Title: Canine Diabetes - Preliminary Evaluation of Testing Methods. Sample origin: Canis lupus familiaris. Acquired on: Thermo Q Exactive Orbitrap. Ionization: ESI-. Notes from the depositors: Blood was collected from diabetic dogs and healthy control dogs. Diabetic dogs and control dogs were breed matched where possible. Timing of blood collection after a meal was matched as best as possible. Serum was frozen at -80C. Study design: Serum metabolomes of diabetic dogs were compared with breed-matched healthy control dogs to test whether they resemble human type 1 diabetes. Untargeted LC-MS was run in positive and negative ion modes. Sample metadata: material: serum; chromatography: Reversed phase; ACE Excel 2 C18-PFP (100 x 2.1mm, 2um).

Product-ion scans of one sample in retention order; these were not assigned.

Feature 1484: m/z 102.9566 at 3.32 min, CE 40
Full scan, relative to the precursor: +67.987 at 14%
m=57.0338 i=18 | m=59.0131 i=100 | m=74.9614 i=5 | m=75.0080 i=4

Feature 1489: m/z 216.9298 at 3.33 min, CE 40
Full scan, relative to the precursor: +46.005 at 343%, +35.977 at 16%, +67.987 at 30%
m=52.0826 i=4 | m=88.9876 i=20 | m=90.9710 i=53 | m=144.9457 i=100 | m=171.9478 i=5

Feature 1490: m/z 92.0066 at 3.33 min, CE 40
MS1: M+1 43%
m=60.9924 i=16 | m=62.9967 i=91 | m=65.0138 i=100 | m=67.9909 i=11 | m=72.9926 i=26 | m=84.0007 i=12

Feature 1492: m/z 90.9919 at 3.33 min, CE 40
m=60.9926 i=70 | m=61.9959 i=55 | m=62.9967 i=96 | m=72.9928 i=45 | m=90.9921 i=100

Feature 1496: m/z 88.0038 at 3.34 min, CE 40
m=51.5513 i=5 | m=60.9925 i=100 | m=65.9565 i=6 | m=69.4843 i=5

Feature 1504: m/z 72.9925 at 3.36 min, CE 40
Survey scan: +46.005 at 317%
m=54.8283 i=2 | m=55.4064 i=2 | m=72.9926 i=100

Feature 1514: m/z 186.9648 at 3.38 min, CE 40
m=60.9924 i=24 | m=72.0086 i=6 | m=88.9877 i=100 | m=99.0547 i=5 | m=125.0703 i=16 | m=162.1444 i=4 | m=169.0600 i=13

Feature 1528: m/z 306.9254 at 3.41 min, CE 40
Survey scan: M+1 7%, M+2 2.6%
m=90.9711 i=30 | m=144.9456 i=100 | m=216.9307 i=13

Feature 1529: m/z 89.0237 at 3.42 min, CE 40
m=60.9924 i=100 | m=89.0241 i=3

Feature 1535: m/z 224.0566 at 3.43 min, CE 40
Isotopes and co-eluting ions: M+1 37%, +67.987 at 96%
m=88.9878 i=34 | m=92.0819 i=20 | m=92.0865 i=27 | m=93.0346 i=21 | m=119.0507 i=100 | m=148.9553 i=15 | m=150.9510 i=36 | m=150.9626 i=30 | m=157.8716 i=15 | m=163.0408 i=29

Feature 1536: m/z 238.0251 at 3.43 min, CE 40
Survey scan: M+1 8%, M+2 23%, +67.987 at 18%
m=100.0425 i=12 | m=119.0504 i=22 | m=163.0402 i=47 | m=180.0671 i=100

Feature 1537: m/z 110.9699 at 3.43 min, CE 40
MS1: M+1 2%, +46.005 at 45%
m=72.0941 i=43 | m=78.9589 i=81 | m=92.0832 i=100 | m=110.9698 i=53

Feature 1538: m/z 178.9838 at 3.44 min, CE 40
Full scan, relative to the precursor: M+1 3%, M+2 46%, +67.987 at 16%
m=59.0133 i=7 | m=60.9925 i=28 | m=71.0135 i=2 | m=88.9877 i=100 | m=90.9979 i=7 | m=96.9885 i=5 | m=119.0508 i=3 | m=122.9600 i=2 | m=134.9684 i=10 | m=134.9884 i=8

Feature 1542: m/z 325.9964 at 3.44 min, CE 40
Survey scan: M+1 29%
m=83.0537 i=59 | m=86.0193 i=64 | m=173.7888 i=72 | m=238.1588 i=71 | m=251.9965 i=100 | m=298.0050 i=67

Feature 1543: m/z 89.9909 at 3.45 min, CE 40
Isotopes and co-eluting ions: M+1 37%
m=60.9924 i=100 | m=61.9958 i=4 | m=89.9911 i=5

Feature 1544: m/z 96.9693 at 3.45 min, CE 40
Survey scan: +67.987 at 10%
m=78.9585 i=100 | m=79.9568 i=2 | m=96.9691 i=17

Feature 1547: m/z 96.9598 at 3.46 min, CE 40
m=78.9585 i=100 | m=96.9599 i=52

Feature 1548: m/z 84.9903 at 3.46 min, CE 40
m=57.9928 i=100

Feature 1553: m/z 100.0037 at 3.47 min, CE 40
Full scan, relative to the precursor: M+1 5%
m=72.9925 i=100 | m=100.0038 i=12

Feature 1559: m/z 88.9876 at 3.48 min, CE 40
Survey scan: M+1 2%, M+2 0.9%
m=60.9924 i=100 | m=88.9876 i=63

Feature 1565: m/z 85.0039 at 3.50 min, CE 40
m=55.0375 i=1 | m=57.9928 i=7 | m=85.0039 i=100

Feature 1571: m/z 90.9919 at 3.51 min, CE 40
m=60.9925 i=99 | m=61.9959 i=63 | m=62.9968 i=100 | m=72.9925 i=44 | m=90.9920 i=94

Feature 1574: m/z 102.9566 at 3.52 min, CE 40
m=50.6195 i=4 | m=57.0339 i=9 | m=59.0131 i=100 | m=67.6968 i=4 | m=79.1709 i=4

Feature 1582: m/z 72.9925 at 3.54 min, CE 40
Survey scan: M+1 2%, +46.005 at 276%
m=56.0292 i=2 | m=61.2582 i=2 | m=72.9926 i=100

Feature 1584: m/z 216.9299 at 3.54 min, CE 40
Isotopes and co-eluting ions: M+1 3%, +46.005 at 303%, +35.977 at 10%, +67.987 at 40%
m=51.9249 i=7 | m=88.9876 i=12 | m=90.9712 i=52 | m=92.0853 i=8 | m=99.0759 i=6 | m=105.8609 i=5 | m=144.9456 i=100

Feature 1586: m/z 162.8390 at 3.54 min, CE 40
m=72.9926 i=16 | m=77.9084 i=7 | m=100.9877 i=13 | m=118.9928 i=54 | m=162.8389 i=100

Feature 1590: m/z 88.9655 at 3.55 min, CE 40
m=60.9924 i=100

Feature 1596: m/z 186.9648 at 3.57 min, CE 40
m=58.0120 i=4 | m=60.9926 i=26 | m=71.9637 i=3 | m=88.9876 i=100 | m=132.9180 i=5

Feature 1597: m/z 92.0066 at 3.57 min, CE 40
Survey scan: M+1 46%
m=60.0665 i=10 | m=60.9924 i=22 | m=62.9967 i=82 | m=63.9713 i=8 | m=65.0139 i=100 | m=72.9928 i=19 | m=85.0979 i=9

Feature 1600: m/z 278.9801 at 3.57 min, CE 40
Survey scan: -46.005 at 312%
m=72.9925 i=72 | m=74.8753 i=41 | m=79.9351 i=48 | m=85.9199 i=43 | m=89.9487 i=39 | m=92.0812 i=63 | m=92.0868 i=100 | m=100.9879 i=68 | m=107.0268 i=44 | m=114.9857 i=49 | m=116.9831 i=64 | m=164.1145 i=45 | m=198.9692 i=51

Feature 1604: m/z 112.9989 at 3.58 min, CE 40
m=68.9952 i=100

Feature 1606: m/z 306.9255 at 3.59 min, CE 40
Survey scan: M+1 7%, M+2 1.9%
m=90.9711 i=30 | m=144.9456 i=100 | m=216.9306 i=14

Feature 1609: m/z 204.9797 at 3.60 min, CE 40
m=60.9924 i=22 | m=61.0097 i=13 | m=88.9878 i=100 | m=111.9183 i=6 | m=114.9847 i=10 | m=116.9778 i=8 | m=125.0245 i=23 | m=132.9951 i=21 | m=160.9661 i=6 | m=166.1189 i=6 | m=199.0150 i=6

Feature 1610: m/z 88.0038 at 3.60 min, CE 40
m=51.9414 i=4 | m=60.9925 i=100 | m=62.0757 i=5 | m=85.9645 i=4

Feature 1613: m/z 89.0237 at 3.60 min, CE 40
m=60.9924 i=100

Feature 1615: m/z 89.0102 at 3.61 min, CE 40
m=60.9924 i=100

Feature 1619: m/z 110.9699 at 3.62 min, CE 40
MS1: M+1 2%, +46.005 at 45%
m=58.4789 i=41 | m=59.3209 i=43 | m=77.7907 i=46 | m=78.9585 i=100 | m=82.1226 i=37 | m=110.9699 i=54

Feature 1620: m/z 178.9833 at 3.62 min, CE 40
m=59.0131 i=7 | m=60.9924 i=28 | m=71.0132 i=2 | m=74.9905 i=3 | m=88.9876 i=100 | m=90.9979 i=7 | m=92.0854 i=3 | m=96.9882 i=5 | m=134.9679 i=13 | m=134.9887 i=9 | m=150.9545 i=3

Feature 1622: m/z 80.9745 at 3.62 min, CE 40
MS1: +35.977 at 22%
m=53.1624 i=100 | m=59.9090 i=97 | m=74.9681 i=95

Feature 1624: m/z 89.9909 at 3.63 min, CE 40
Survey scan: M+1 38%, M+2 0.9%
m=60.9924 i=100 | m=61.9958 i=4 | m=89.9912 i=5

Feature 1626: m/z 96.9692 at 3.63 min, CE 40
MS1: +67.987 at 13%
m=78.9585 i=100 | m=96.9691 i=16

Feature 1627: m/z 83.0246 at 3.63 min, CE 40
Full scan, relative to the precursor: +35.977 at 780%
m=81.8860 i=2 | m=82.9536 i=94 | m=83.0246 i=100 | m=83.0757 i=3

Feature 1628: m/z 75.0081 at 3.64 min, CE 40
m=69.4185 i=2 | m=69.6213 i=2 | m=72.9928 i=4 | m=75.0082 i=100

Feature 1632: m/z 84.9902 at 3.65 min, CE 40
m=50.9851 i=12 | m=54.9281 i=13 | m=57.9927 i=100 | m=68.0010 i=12

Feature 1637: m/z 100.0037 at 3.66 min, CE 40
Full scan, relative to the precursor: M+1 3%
m=72.9925 i=100 | m=100.0037 i=11

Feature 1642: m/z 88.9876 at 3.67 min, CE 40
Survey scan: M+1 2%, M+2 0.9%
m=60.9924 i=100 | m=88.9876 i=65

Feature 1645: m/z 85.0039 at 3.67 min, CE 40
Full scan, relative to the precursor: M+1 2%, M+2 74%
m=57.9928 i=7 | m=85.0039 i=100

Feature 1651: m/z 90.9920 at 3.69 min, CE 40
m=54.9187 i=15 | m=60.9925 i=75 | m=61.9957 i=26 | m=62.9967 i=100 | m=72.9925 i=22 | m=90.9921 i=88

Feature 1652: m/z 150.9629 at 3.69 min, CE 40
m=64.0684 i=7 | m=92.9282 i=8 | m=96.9884 i=100 | m=106.9732 i=33 | m=125.0219 i=7 | m=150.9627 i=33

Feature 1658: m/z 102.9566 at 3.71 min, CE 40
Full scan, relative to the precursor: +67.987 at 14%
m=50.5602 i=4 | m=57.0338 i=8 | m=59.0131 i=100 | m=79.1716 i=4

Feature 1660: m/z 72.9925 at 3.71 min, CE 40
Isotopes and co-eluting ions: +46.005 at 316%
m=56.4265 i=2 | m=60.2118 i=2 | m=61.0528 i=2 | m=72.9926 i=100

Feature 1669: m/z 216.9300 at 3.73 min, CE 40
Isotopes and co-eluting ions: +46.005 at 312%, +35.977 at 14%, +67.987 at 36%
m=68.9735 i=6 | m=88.9880 i=8 | m=90.9710 i=54 | m=92.0836 i=7 | m=144.9455 i=100

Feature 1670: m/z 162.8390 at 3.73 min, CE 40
m=51.0014 i=2 | m=72.9925 i=5 | m=75.0269 i=100 | m=76.0301 i=3 | m=108.9376 i=3 | m=113.9926 i=2 | m=118.9927 i=19 | m=162.8388 i=52

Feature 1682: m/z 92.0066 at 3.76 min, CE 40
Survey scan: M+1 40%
m=60.9926 i=17 | m=62.9967 i=100 | m=65.0140 i=74 | m=72.9927 i=32

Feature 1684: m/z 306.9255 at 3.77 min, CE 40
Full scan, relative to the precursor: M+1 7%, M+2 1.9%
m=90.9711 i=30 | m=144.9456 i=100 | m=216.9304 i=15

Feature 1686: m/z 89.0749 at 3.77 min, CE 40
m=60.9924 i=100

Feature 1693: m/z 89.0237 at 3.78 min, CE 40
m=60.9924 i=100

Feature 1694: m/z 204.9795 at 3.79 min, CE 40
m=60.9925 i=12 | m=61.0096 i=12 | m=88.9875 i=100 | m=92.0843 i=7 | m=114.9841 i=8 | m=125.0247 i=13 | m=132.9952 i=13 | m=160.9677 i=9

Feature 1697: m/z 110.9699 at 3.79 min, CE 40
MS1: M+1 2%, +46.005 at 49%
m=83.6481 i=78 | m=88.1746 i=69 | m=92.0833 i=100 | m=101.5319 i=75 | m=107.9604 i=76

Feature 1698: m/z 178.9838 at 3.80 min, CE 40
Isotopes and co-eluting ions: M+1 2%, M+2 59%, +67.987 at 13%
m=59.0132 i=2 | m=60.9925 i=25 | m=88.9877 i=100 | m=90.9976 i=8 | m=96.9884 i=4 | m=122.9594 i=2 | m=134.9683 i=12 | m=134.9883 i=7 | m=150.9544 i=2
